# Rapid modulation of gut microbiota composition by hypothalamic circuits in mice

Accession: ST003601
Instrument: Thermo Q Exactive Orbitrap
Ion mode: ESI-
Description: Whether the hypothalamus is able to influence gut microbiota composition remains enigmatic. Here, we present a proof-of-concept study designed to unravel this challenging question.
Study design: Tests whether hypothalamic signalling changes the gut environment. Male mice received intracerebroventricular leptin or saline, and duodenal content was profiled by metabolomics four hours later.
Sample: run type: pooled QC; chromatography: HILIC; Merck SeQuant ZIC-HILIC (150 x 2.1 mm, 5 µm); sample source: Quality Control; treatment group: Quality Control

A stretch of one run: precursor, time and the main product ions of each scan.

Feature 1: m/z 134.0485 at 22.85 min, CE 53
> 50 %: m/z 91.9928 107.0375 134.0489
20–50 %: m/z 114.9888 117.0937 121.8927

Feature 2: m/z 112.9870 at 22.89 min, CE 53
> 50 %: m/z 68.9958
≤ 5 %: m/z 112.9872

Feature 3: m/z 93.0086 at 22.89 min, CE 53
> 50 %: m/z 62.2298 81.0085 81.7975 93.0104
20–50 %: m/z 50.2250

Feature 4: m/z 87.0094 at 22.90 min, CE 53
> 50 %: m/z 53.8896 56.1786

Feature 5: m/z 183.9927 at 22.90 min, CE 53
> 50 %: m/z 68.9958 69.9992
5–20 %: m/z 61.9880 91.9883 91.9933 112.9870 113.9904 126.8446

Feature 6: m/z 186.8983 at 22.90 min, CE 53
> 50 %: m/z 61.9883
20–50 %: m/z 122.8958
5–20 %: m/z 66.9281 91.9931 151.9216 186.8984

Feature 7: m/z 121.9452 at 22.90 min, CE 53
> 50 %: m/z 61.9883
20–50 %: m/z 94.0307
5–20 %: m/z 51.4626 57.4118 70.5795 72.8740 119.6693

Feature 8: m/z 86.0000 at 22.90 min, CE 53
> 50 %: m/z 86.0002
20–50 %: m/z 51.9214 56.9962 60.4244 68.7577 79.2547

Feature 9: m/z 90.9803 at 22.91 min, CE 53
> 50 %: m/z 54.4286 54.8844 55.7438 56.8267 68.5715 74.9881 79.3819

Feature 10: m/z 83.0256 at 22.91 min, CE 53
> 50 %: m/z 83.0256
5–20 %: m/z 79.7983

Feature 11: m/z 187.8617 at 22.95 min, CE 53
> 50 %: m/z 61.9883 141.8695
20–50 %: m/z 159.8800
5–20 %: m/z 187.8624

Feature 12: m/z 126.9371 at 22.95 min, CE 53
> 50 %: m/z 82.9465
5–20 %: m/z 54.9522 91.9928

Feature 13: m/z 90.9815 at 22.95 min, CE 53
> 50 %: m/z 52.9797 64.2938

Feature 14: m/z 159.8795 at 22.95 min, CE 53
> 50 %: m/z 61.9883
20–50 %: m/z 141.8696 159.8799
5–20 %: m/z 74.1069 91.9922

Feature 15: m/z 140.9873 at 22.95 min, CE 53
> 50 %: m/z 52.9160 53.0126 55.0661 57.9993 67.9136 67.9244 75.0724 83.1190 84.9503 93.0776 93.8694 93.9229 95.0031 100.8547 138.0167

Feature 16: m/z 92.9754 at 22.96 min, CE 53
> 50 %: m/z 53.4669 85.1911

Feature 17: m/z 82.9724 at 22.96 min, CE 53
> 50 %: m/z 50.7613 55.9754 63.8945 79.3471 81.3828

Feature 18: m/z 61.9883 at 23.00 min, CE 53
> 50 %: m/z 61.9883

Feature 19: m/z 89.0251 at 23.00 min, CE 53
> 50 %: m/z 89.0251
≤ 5 %: m/z 54.9645 60.2288 64.2850 84.4491

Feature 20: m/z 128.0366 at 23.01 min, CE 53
> 50 %: m/z 128.0370
5–20 %: m/z 54.8800 57.8337 60.8380 68.4881 91.9929 101.3013

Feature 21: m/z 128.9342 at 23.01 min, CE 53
> 50 %: m/z 84.9437
5–20 %: m/z 52.7328 54.1315 68.2424 69.8400 80.9540 114.3645

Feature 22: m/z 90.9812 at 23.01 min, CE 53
> 50 %: m/z 57.2122 64.8819

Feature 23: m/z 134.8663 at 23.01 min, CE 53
> 50 %: m/z 92.0263 134.8670
20–50 %: m/z 65.0145 89.0251
5–20 %: m/z 66.0099 91.9906 106.1280 108.0455

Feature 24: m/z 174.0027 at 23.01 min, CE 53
> 50 %: m/z 61.9884
5–20 %: m/z 91.9895 108.0273 147.0106

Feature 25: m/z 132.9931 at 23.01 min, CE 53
> 50 %: m/z 68.9960
20–50 %: m/z 91.9900
5–20 %: m/z 71.0140 90.9937 93.9720

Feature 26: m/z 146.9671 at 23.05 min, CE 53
> 50 %: m/z 61.9884

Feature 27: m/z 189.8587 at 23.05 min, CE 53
> 50 %: m/z 61.9884 143.8665
20–50 %: m/z 161.8771
5–20 %: m/z 189.8596

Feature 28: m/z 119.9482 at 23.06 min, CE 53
> 50 %: m/z 61.9883
≤ 5 %: m/z 59.9642 89.0314 91.9922

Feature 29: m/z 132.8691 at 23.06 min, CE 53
> 50 %: m/z 68.9960 132.8691
5–20 %: m/z 59.0498 81.9351 82.0323 88.9448 91.9908 102.9409 112.9877 115.0054

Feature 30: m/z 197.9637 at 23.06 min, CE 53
> 50 %: m/z 61.9884
5–20 %: m/z 68.9959 91.9915
≤ 5 %: m/z 57.9003 83.9036

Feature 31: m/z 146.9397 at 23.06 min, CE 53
> 50 %: m/z 61.9884

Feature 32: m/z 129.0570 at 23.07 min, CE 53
> 50 %: m/z 84.9437
5–20 %: m/z 51.0837 53.3540 57.3602 69.8146 85.1960 88.0583 91.9928 114.5920

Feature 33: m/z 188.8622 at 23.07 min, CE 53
> 50 %: m/z 61.9883
20–50 %: m/z 91.9926 124.8924 142.8699
5–20 %: m/z 51.0343 83.8898 160.8810

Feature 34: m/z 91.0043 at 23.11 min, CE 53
> 50 %: m/z 56.0174 68.0812

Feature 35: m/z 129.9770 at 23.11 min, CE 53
> 50 %: m/z 61.9883

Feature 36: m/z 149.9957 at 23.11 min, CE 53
> 50 %: m/z 91.9906 143.2590 149.9955
20–50 %: m/z 50.5443 73.5394 73.7308

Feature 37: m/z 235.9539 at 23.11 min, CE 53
> 50 %: m/z 61.9884
5–20 %: m/z 91.9910 101.0736
≤ 5 %: m/z 147.8131

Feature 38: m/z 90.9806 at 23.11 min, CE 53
> 50 %: m/z 52.3981 52.7816 56.9839 59.3923 59.8904

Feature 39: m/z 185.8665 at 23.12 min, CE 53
> 50 %: m/z 61.9883 139.8743
20–50 %: m/z 157.8850
5–20 %: m/z 75.0979 91.9925 170.9503 174.2000

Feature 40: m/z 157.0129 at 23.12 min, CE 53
> 50 %: m/z 89.0252 91.9886 91.9936
20–50 %: m/z 75.0549

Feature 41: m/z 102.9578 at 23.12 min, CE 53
> 50 %: m/z 59.0138 69.6660 80.9762 91.3487 91.9912

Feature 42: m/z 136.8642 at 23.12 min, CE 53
> 50 %: m/z 136.8643
20–50 %: m/z 91.9908 93.0354 101.8879

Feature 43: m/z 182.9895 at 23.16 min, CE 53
> 50 %: m/z 68.9959
20–50 %: m/z 112.9871

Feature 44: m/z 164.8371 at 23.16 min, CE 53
> 50 %: m/z 78.9594 164.8375
20–50 %: m/z 96.9610 97.4089 101.5267
5–20 %: m/z 57.7427

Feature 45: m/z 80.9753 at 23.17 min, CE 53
> 50 %: m/z 55.8245 61.3429 63.8874 65.3932 74.0977 76.2966

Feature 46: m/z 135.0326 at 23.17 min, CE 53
> 50 %: m/z 65.0148 89.0253 92.0260 135.0330
20–50 %: m/z 66.0101 91.9890 91.9938

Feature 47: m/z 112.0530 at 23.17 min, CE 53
> 50 %: m/z 112.0532
20–50 %: m/z 68.9959 91.9918
5–20 %: m/z 50.8659 58.3501

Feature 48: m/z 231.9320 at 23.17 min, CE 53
> 50 %: m/z 61.9883
5–20 %: m/z 91.9925 137.9815 179.0903

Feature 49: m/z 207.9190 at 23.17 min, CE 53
> 50 %: m/z 61.9883
5–20 %: m/z 52.0501 91.9891 122.0022

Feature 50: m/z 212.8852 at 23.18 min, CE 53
> 50 %: m/z 61.9884 120.9004
20–50 %: m/z 91.1223 91.9910 185.9433
5–20 %: m/z 134.0307 158.1125

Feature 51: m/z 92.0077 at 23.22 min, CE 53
> 50 %: m/z 53.8153 56.1537 56.9634 57.6928 61.1987 66.0541
